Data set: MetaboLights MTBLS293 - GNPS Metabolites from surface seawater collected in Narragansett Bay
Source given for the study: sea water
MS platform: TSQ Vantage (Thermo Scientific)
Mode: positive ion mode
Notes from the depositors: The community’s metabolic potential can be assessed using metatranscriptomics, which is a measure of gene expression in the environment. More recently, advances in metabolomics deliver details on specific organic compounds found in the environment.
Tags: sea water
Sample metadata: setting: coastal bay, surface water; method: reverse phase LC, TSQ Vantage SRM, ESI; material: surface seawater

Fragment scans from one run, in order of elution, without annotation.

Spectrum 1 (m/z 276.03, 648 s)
strong (>30%): 234.916
medium (5-30%): 257.236 258.718 231.172 259.227 205.064 213.013 196.987
weak (<5%): 248.200 252.896 199.114 258.183 247.111 229.045 125.125 234.198 105.112 231.879 129.034 190.869 200.126 189.966

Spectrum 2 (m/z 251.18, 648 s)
strong (>30%): 116.989 174.996 233.261
medium (5-30%): 193.195 204.949 115.042 101.008 134.975 195.059 215.042
weak (<5%): 235.816 201.224 230.168 212.979 209.962 206.146 223.013 133.152 191.243 99.039 144.860 119.861

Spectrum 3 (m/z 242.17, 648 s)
strong (>30%): 200.954 196.179 224.010 225.122 186.195
medium (5-30%): 199.254 214.227 121.994 197.013 198.040 200.116
weak (<5%): 140.871 163.030 164.083 95.083 158.167 171.833

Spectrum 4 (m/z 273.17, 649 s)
strong (>30%): 255.209 241.145 228.022 226.953
medium (5-30%): 229.831 198.902 214.909 255.905 231.885 191.118 165.161 196.901 231.082 134.932 203.068 254.159 123.948 118.082 110.861 124.948 187.046 211.041

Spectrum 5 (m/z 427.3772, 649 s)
strong (>30%): 269.029 287.087
medium (5-30%): 128.983 410.178 386.216 300.833 251.246 167.028
weak (<5%): 381.250 346.078 373.973 404.184 355.314 265.097 321.236 385.039 149.001 322.033 409.490 419.177 182.960 196.079

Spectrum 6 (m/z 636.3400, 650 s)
strong (>30%): 619.302 278.775
medium (5-30%): 323.159 385.242 591.433 380.986 573.199 341.042 471.091 466.049 191.111 608.740 383.393 549.648 309.154 582.314 496.246 235.016 517.415 427.004 531.206 454.916

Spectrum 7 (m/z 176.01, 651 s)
strong (>30%): 155.055 133.855 130.049 157.989
medium (5-30%): 76.906 145.964 172.960 68.896 70.958
weak (<5%): 167.046 148.040 116.112 132.037 90.948 87.884 150.954 144.167 83.000

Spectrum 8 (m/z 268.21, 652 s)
strong (>30%): 250.141 223.096 226.750 113.980
medium (5-30%): 256.960 175.864 165.986 98.004 221.858 186.065 251.099 132.027 224.181 149.195 147.944 211.947 170.119 99.869
weak (<5%): 181.970 135.039 238.083 220.917

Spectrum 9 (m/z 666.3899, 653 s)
strong (>30%): 650.313 649.277
medium (5-30%): 632.107 499.872 266.159 458.319 459.502 631.146 279.072 337.989 548.283 485.567 265.143
weak (<5%): 498.726 368.264 605.863 280.033 530.448 372.242 602.863 574.293 308.712

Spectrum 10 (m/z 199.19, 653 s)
strong (>30%): 157.916
medium (5-30%): 181.018 111.023 83.003 97.942
weak (<5%): 97.072 122.074 157.142 82.074 93.936 95.913 94.874 85.943 83.990 100.070 112.065 107.090 92.967 141.880 80.977 125.070 127.985

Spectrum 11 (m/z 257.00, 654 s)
strong (>30%): 239.148 215.942 156.044 239.842
medium (5-30%): 221.038 238.231 240.784 211.116 199.160 211.815 226.900 197.016 212.968 182.132 121.849 169.140 129.100 177.115 214.005 141.113 214.828 174.003

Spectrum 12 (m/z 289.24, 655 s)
strong (>30%): 247.880 244.246 270.909
medium (5-30%): 243.089 144.825 245.103 229.062 265.800 171.050 147.085 217.201 257.081 226.281
weak (<5%): 179.970 197.135 156.120 211.038 221.000

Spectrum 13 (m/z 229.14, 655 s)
strong (>30%): 187.958 186.849 211.046 147.074 129.002
medium (5-30%): 193.022 179.038 197.041 200.950 109.010 153.112 137.137 198.169 95.113 80.897 125.110 198.898
weak (<5%): 155.078 204.756 185.117 122.990 101.042

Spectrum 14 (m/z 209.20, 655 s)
strong (>30%): 127.009
medium (5-30%): 167.896 191.174 166.956 163.961 162.920
weak (<5%): 147.129 149.008 188.165 150.030 100.125 134.909 191.942 121.127 178.975 88.972 197.222 153.116 164.820 189.196 150.974 172.967

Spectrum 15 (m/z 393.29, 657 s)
strong (>30%): 150.046 149.035 280.955 347.098 150.890 375.193
medium (5-30%): 343.220 322.160 168.963 320.989 280.048 262.273 262.986 278.811 283.232 374.653 357.228 260.824 376.338 272.914 352.940
weak (<5%): 348.952

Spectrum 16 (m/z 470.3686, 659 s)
strong (>30%): 453.373
medium (5-30%): 452.729 452.064 424.802 426.138 440.501
weak (<5%): 425.373 395.957 435.451 428.831 445.971 275.948 335.132 298.949

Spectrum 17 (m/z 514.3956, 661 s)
strong (>30%): 478.086 496.047 461.478 381.088 453.339 427.197 318.001 471.450
medium (5-30%): 496.873 279.280 398.440 468.211 455.385 446.291
weak (<5%): 432.083

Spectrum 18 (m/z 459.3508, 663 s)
strong (>30%): 441.365
medium (5-30%): 442.353 423.313
weak (<5%): 440.374 415.293 405.284 332.231 424.305

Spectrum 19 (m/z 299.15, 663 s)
strong (>30%): 164.989
medium (5-30%): 146.915 281.122 128.962 134.935
weak (<5%): 119.016 172.912 263.030 106.863 203.077 111.126 253.097

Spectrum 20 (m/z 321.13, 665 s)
strong (>30%): 156.097 303.027 279.871 190.854 275.027 261.195 285.097 279.246 149.014
medium (5-30%): 231.059 304.049 276.995 208.997 289.327 229.281 201.114 257.026 211.110
weak (<5%): 245.300 243.083

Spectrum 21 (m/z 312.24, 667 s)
strong (>30%): 295.186
medium (5-30%): 271.154 294.104 271.913 296.295 276.081 250.949
weak (<5%): 253.119 248.117 170.208 268.255 221.037 181.863 266.946 136.943

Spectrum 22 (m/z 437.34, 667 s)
strong (>30%): 392.049
medium (5-30%): 391.143 419.218 279.058 323.104
weak (<5%): 337.407 263.185 212.182 327.168 351.336 401.848 376.286 261.243 239.122 281.127 396.320 299.951 227.115 345.282

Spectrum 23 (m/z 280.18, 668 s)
strong (>30%): 262.958 205.907
medium (5-30%): 262.060 259.326 204.822 149.026 210.223 212.201 234.857 223.855 202.022 198.076 220.073
weak (<5%): 243.730 244.291 219.253 100.996 167.078 150.950 146.193 234.133 264.199

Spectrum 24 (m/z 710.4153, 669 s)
strong (>30%): 694.177
medium (5-30%): 650.435 693.618 504.170 398.324 323.085
weak (<5%): 257.052 655.143 676.207 626.513 530.354 642.953 500.470 384.234 635.000 606.188 455.335 667.361 699.528 235.216 518.131 368.191

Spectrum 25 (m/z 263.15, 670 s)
strong (>30%): 245.000
medium (5-30%): 216.905 187.169 221.016
weak (<5%): 222.039 146.954 179.052 116.886 143.068

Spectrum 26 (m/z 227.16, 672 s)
strong (>30%): 209.210 126.948
medium (5-30%): 108.993 191.101 213.096
weak (<5%): 199.158 121.088 167.098 149.104 177.020 147.118 171.127 81.027 185.030 114.986 153.109 172.158 134.983 196.052 185.933 159.008 180.982

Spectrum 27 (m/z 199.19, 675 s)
strong (>30%): 157.974
medium (5-30%): 181.034 110.976 97.042 98.019 108.094 84.004 112.020 83.071
weak (<5%): 81.069 178.085 129.049 107.008 81.972 68.989 163.121 140.121 99.965 122.119 85.002 125.053 92.859

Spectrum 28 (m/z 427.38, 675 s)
strong (>30%): 269.128
medium (5-30%): 128.942 287.114 409.205 391.067 381.171
weak (<5%): 136.975 146.847 370.188 149.015 317.141 251.269 323.769 301.197 381.836 388.952 383.039 314.872 346.037 316.221 345.293 252.966

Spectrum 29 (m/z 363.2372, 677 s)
strong (>30%): 291.131 327.073 345.096 309.269
weak (<5%): 346.063 326.382 195.158 296.816 246.961 199.144 287.271 273.272 325.752 249.004 262.892 321.807 163.161 317.064

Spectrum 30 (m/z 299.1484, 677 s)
strong (>30%): 165.003 165.979 136.036
medium (5-30%): 282.037 134.961 283.105 146.940 290.985 129.129 148.038 259.041 255.131 108.029
weak (<5%): 129.883 203.998 173.984 227.086 197.152 107.025 173.070 228.074 254.033
